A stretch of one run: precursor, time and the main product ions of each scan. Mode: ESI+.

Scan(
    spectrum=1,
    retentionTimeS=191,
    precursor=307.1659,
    ms2={97.0671: 44, 122.0592: 180, 138.0919: 197, 140.1042: 83, 148.0767: 51, 150.0541: 259, 151.0841: 54, 164.0728: 105, 173.0834: 54, 175.1059: 54, 180.0986: 154, 188.1066: 47, 230.1149: 112, 244.1326: 59, 272.1255: 145, 273.1305: 47, 289.1535: 1000, 290.1448: 344, 291.1525: 67, 305.1379: 138, 305.1855: 96, 307.1682: 708}
)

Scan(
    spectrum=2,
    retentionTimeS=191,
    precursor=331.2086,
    ms2={105.0293: 31, 105.0413: 34, 127.1101: 30, 147.1154: 27, 149.0590: 625, 150.0640: 44, 175.0601: 28, 179.1097: 29, 181.0532: 26, 196.1304: 26, 230.0695: 25, 235.0973: 28, 314.1956: 26, 315.1250: 33, 324.1580: 55, 329.1431: 84, 329.1958: 120, 331.2084: 1000}
)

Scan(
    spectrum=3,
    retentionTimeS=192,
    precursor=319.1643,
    ms2={105.0419: 158, 124.0782: 175, 135.0642: 223, 138.0587: 171, 148.0754: 736, 166.0847: 1000, 173.0848: 229, 176.0711: 253, 190.0856: 271, 194.0805: 572, 216.1031: 209, 239.1210: 349, 258.1107: 449, 273.1660: 397, 276.1229: 182, 285.1477: 164, 286.1092: 205, 299.1432: 147, 300.1579: 154, 301.1554: 630, 302.1565: 414, 304.1178: 568}
)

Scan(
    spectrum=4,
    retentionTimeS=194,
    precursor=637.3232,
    ms2={211.1234: 26, 269.1331: 27, 270.1343: 26, 271.1447: 51, 285.1606: 68, 343.1655: 333, 344.1729: 611, 345.1750: 110, 469.2600: 91, 512.2339: 53, 633.8427: 34, 635.3054: 35, 637.3248: 1000}
)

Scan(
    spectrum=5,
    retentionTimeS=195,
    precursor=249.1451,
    ms2={95.0115: 46, 115.0566: 65, 125.0490: 40, 125.0886: 33, 143.0875: 49, 165.0520: 37, 175.0643: 28, 181.0295: 39, 185.0603: 56, 191.0200: 35, 192.9972: 28, 198.0696: 53, 215.0276: 40, 215.0820: 40, 217.0214: 40, 221.0557: 53, 225.0770: 67, 229.0106: 39, 249.1470: 1000}
)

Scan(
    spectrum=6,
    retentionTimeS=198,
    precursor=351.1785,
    ms2={105.0331: 326, 135.0831: 180, 139.0360: 259, 148.1177: 242, 151.1208: 191, 159.0691: 281, 166.0843: 208, 176.0591: 180, 177.0686: 202, 180.1040: 185, 181.1245: 225, 235.0939: 1000, 241.1178: 180, 262.9872: 185, 277.1049: 348, 291.1465: 169, 293.1358: 427, 305.8747: 169, 322.1268: 174, 326.1298: 225, 333.2199: 354, 349.1964: 680}
)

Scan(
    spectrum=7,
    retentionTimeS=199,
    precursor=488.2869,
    ms2={111.0824: 57, 151.1104: 60, 177.0852: 58, 178.0984: 351, 179.0955: 64, 180.1049: 72, 196.1087: 1000, 205.9905: 55, 233.0806: 205, 249.1442: 75, 271.1126: 61, 273.0680: 60, 281.0244: 75, 287.1498: 64, 313.8294: 54, 345.1412: 67, 474.3690: 195, 485.2379: 61, 485.3356: 94, 486.2680: 120, 486.5945: 153, 488.2934: 944}
)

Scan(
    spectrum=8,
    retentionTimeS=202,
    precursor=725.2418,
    ms2={143.1048: 105, 193.0915: 97, 205.0510: 108, 303.0858: 257, 332.1860: 94, 379.1939: 102, 381.1896: 115, 383.1410: 152, 389.1039: 108, 407.1984: 181, 419.1486: 94, 429.1507: 123, 473.1997: 105, 475.6898: 94, 685.5632: 100, 721.3058: 110, 721.3925: 926, 721.9053: 564, 722.3933: 504, 722.8970: 157, 723.3790: 108, 725.2407: 1000}
)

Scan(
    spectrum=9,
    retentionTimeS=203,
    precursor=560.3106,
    ms2={86.0536: 46, 89.0593: 69, 91.0762: 48, 122.0668: 50, 133.0832: 122, 137.0961: 60, 163.0487: 46, 166.0963: 48, 167.0698: 48, 173.1003: 50, 233.0802: 64, 326.1507: 65, 337.1066: 133, 338.1844: 46, 364.2317: 54, 389.0835: 44, 549.3032: 69, 549.8216: 84, 557.2721: 46, 557.3126: 81, 557.8344: 135, 560.3128: 1000}
)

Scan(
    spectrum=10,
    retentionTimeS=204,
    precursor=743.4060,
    ms2={133.0863: 202, 139.0768: 142, 144.0819: 92, 159.0813: 127, 180.1057: 127, 195.1224: 95, 237.1475: 92, 241.0830: 85, 293.1851: 87, 355.0869: 117, 375.7414: 97, 398.1189: 85, 432.1942: 85, 481.2625: 97, 555.3285: 87, 559.3627: 132, 606.1123: 120, 732.4088: 140, 740.3785: 120, 740.8996: 514, 741.4239: 180, 743.4074: 1000}
)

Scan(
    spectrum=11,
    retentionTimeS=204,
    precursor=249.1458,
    ms2={95.0575: 22, 98.0717: 34, 109.0247: 20, 113.0221: 22, 133.0631: 25, 133.0922: 31, 149.0928: 22, 165.0541: 25, 181.0733: 35, 188.1315: 15, 189.1254: 15, 192.0468: 25, 197.0876: 28, 216.0833: 25, 222.1552: 18, 232.1663: 25, 233.1470: 15, 249.1465: 1000}
)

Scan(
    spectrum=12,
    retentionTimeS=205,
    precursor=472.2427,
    ms2={120.0787: 64, 121.0903: 55, 136.1112: 52, 168.0648: 96, 168.1005: 51, 180.1012: 1000, 181.1087: 169, 229.0400: 48, 249.1485: 145, 253.1059: 49, 281.1281: 55, 293.1826: 53, 303.1699: 466, 317.1077: 46, 320.1224: 47, 345.1442: 76, 345.1813: 67, 347.1613: 523, 348.1636: 65, 469.2747: 90, 470.2437: 94, 472.2435: 633}
)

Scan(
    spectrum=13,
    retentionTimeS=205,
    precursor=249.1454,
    ms2={135.1063: 39, 136.9917: 26, 141.9920: 31, 149.0950: 41, 152.1126: 36, 189.0598: 36, 191.1027: 33, 194.1519: 51, 196.2519: 41, 203.1483: 38, 214.0798: 59, 226.7606: 28, 233.1717: 33, 235.0835: 33, 247.0624: 33, 249.1461: 1000}
)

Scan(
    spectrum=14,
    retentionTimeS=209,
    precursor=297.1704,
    ms2={83.0863: 366, 107.0489: 235, 119.0510: 79, 124.0765: 116, 125.0623: 86, 125.0832: 86, 126.0908: 1000, 136.1149: 80, 137.0592: 71, 162.0925: 66, 166.0862: 364, 181.1098: 68, 209.1191: 80, 211.0735: 93, 211.1241: 206, 225.0889: 87, 225.1388: 104, 271.1435: 115, 272.1526: 71, 281.1548: 108, 285.1567: 235, 297.1712: 189}
)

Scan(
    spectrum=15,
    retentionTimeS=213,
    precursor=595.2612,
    ms2={166.0860: 116, 180.1019: 53, 272.1506: 42, 285.1589: 134, 303.1697: 47, 343.1641: 55, 344.1724: 132, 345.1804: 914, 346.1836: 192, 470.2653: 1000, 471.2686: 298, 472.2703: 51, 593.3350: 117}
)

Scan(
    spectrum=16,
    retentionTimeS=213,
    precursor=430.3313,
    ms2={123.0814: 103, 126.0935: 156, 133.0852: 106, 143.1078: 119, 147.1180: 69, 149.0592: 101, 155.0941: 83, 156.0987: 112, 213.1661: 80, 225.1075: 80, 233.0845: 71, 242.0719: 76, 272.1494: 89, 303.1375: 69, 331.1021: 71, 369.1269: 94, 385.1861: 131, 395.2410: 99, 410.2778: 142, 428.1115: 78, 428.2181: 78, 430.3268: 1000}
)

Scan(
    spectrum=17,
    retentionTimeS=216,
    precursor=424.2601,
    ms2={95.0882: 63, 99.0435: 56, 107.0865: 56, 123.0435: 100, 126.0918: 130, 151.0826: 56, 179.0665: 58, 180.0755: 60, 200.1157: 61, 263.1570: 106, 265.0990: 92, 277.1374: 61, 282.1112: 83, 298.1618: 113, 299.1747: 372, 300.1844: 107, 301.1571: 60, 301.1915: 77, 319.1731: 69, 409.1725: 60, 412.1154: 92, 424.2605: 1000}
)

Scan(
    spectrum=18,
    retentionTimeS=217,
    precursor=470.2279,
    ms2={169.1011: 41, 180.1033: 80, 213.1015: 61, 233.0781: 65, 261.1113: 55, 277.1949: 41, 284.1337: 108, 285.1205: 51, 287.1308: 50, 340.2345: 43, 345.1449: 1000, 346.1536: 165, 348.1411: 66, 451.2983: 65, 467.2806: 113, 468.2398: 43, 468.2963: 64, 470.2276: 345}
)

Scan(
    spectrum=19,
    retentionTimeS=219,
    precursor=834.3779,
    ms2={99.0458: 72, 99.9072: 77, 107.0878: 81, 180.1022: 1000, 181.1035: 100, 191.0694: 95, 209.1381: 136, 249.0727: 79, 259.0677: 118, 302.1551: 81, 324.0611: 93, 382.1311: 77, 451.2062: 72, 514.9271: 91, 542.0649: 75, 567.4973: 84, 606.3110: 72, 607.3436: 113, 823.7177: 84, 830.3168: 154, 831.3924: 84, 831.4714: 81}
)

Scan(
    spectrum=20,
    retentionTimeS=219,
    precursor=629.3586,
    ms2={81.0329: 109, 148.0724: 87, 177.0542: 220, 180.1016: 324, 181.0517: 97, 182.0651: 92, 191.0718: 125, 202.0891: 104, 209.0792: 142, 217.0754: 151, 303.1691: 1000, 304.1718: 333, 305.1864: 92, 321.1732: 99, 335.1751: 128, 383.1913: 92, 386.1595: 104, 446.2175: 87, 466.2431: 104, 504.5998: 97, 626.2953: 99, 627.3580: 166}
)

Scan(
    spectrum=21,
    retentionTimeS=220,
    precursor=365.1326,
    ms2={97.1057: 27, 149.0292: 24, 153.0726: 24, 159.1131: 33, 163.0744: 47, 210.1084: 25, 212.1532: 34, 231.8907: 30, 232.1259: 25, 245.0818: 30, 256.1101: 28, 303.1739: 32, 307.1496: 32, 315.1546: 25, 347.1827: 36, 347.8912: 26, 348.1969: 31, 361.9644: 25, 363.1841: 68, 363.2107: 52, 363.4182: 28, 365.1356: 1000}
)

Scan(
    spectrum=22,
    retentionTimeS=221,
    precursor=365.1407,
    ms2={83.0837: 250, 109.0944: 270, 124.1075: 260, 125.0941: 250, 128.1064: 310, 131.0885: 260, 137.1273: 360, 177.0505: 260, 180.1009: 480, 181.0507: 290, 189.1372: 270, 191.1033: 260, 203.1308: 290, 227.1413: 300, 241.1401: 270, 243.0986: 370, 285.1927: 270, 300.1203: 260, 308.1767: 290, 319.0593: 250, 363.1810: 750, 363.2161: 1000}
)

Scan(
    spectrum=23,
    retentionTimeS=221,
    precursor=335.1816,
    ms2={105.0305: 15, 114.1025: 10, 131.0555: 14, 149.0622: 19, 150.0652: 23, 172.0480: 11, 179.0065: 15, 233.0764: 12, 255.0779: 11, 262.0977: 12, 269.3294: 13, 286.1297: 11, 289.1768: 12, 300.1302: 11, 304.1011: 15, 316.0944: 13, 317.2671: 15, 319.1459: 11, 319.2388: 12, 333.0966: 17, 333.2057: 27, 335.1821: 1000}
)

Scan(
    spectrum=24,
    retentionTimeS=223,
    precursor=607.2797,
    ms2={127.0382: 86, 145.0497: 167, 163.0604: 219, 180.1017: 1000, 181.1041: 90, 187.1104: 60, 247.0822: 124, 287.1416: 79, 301.1525: 295, 303.1699: 891, 304.1739: 243, 307.1059: 129, 307.1688: 76, 308.1060: 62, 317.1530: 162, 319.1712: 104, 347.1577: 59, 349.1812: 92, 365.1422: 98, 373.1797: 64, 391.1860: 96, 482.2238: 75}
)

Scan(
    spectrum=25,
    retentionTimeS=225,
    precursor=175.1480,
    ms2={83.0481: 63, 95.0866: 78, 103.0554: 93, 104.0296: 102, 106.0279: 90, 106.9932: 72, 116.9871: 60, 126.0443: 164, 127.0747: 54, 129.0497: 99, 133.0706: 75, 133.0994: 107, 133.9291: 51, 134.0689: 66, 141.0166: 90, 145.1035: 48, 147.0278: 99, 147.1182: 60, 152.0788: 627, 161.0771: 188, 175.1452: 1000}
)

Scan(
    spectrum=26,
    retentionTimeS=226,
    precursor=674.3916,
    ms2={221.1247: 54, 257.1244: 70, 290.1013: 55, 296.9179: 62, 303.1688: 91, 311.2205: 55, 337.1035: 169, 343.1638: 125, 363.1725: 62, 365.0715: 68, 365.1349: 246, 424.2174: 149, 437.2341: 85, 444.0252: 54, 471.9440: 69, 537.2809: 60, 549.3115: 191, 552.2950: 61, 655.2961: 139, 659.3213: 68, 672.3456: 110, 674.3916: 1000}
)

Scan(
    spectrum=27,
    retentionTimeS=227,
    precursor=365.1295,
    ms2={95.0848: 20, 135.0832: 21, 166.0935: 25, 185.9524: 20, 188.1582: 18, 193.1268: 32, 195.0962: 27, 201.0681: 17, 211.1451: 39, 219.0562: 20, 224.1888: 24, 249.1034: 20, 249.1456: 19, 265.1317: 20, 272.1185: 25, 275.1199: 18, 323.0878: 18, 347.0853: 23, 347.2169: 27, 363.1774: 71, 363.2106: 141, 365.1319: 1000}
)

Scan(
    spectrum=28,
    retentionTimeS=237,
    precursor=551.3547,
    ms2={162.0805: 59, 166.0863: 64, 197.0114: 110, 215.0226: 84, 227.1526: 103, 269.1318: 57, 272.1541: 69, 295.0854: 61, 299.1761: 588, 300.1813: 1000, 301.1917: 421, 302.1961: 88, 331.0598: 142, 388.2830: 217, 389.2870: 101, 424.2704: 82, 425.2732: 97, 426.2770: 437, 427.2826: 101, 533.3171: 84, 549.3425: 975, 551.3557: 838}
)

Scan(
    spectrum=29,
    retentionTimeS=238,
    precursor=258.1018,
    ms2={105.0342: 354, 117.0878: 68, 118.1025: 25, 124.0462: 25, 145.0734: 42, 154.0783: 59, 160.9928: 152, 163.0735: 250, 164.0782: 255, 165.0804: 53, 179.0011: 235, 189.0434: 27, 191.0547: 26, 197.0118: 378, 197.0845: 240, 206.0880: 173, 209.0662: 68, 215.0222: 480, 216.0279: 45, 237.0480: 26, 240.1263: 55, 258.1016: 1000}
)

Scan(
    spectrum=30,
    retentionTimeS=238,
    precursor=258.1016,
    ms2={105.0337: 266, 117.0913: 115, 118.0940: 39, 145.0667: 60, 157.0499: 33, 160.9902: 82, 163.0743: 198, 164.0759: 116, 165.0807: 28, 179.0017: 252, 180.0039: 54, 191.0617: 57, 197.0121: 340, 197.0838: 261, 206.0854: 114, 207.0483: 28, 209.0682: 98, 215.0239: 474, 216.0251: 47, 239.1260: 31, 240.1317: 71, 258.1017: 1000}
)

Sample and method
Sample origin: Homo sapiens
MS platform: maXis
Preparation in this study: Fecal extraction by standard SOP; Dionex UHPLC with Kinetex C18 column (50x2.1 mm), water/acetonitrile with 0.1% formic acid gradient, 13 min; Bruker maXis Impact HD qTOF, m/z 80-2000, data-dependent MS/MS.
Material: feces
Data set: Danone fermentation study
Tags: fecal, fermentation, fermented foods
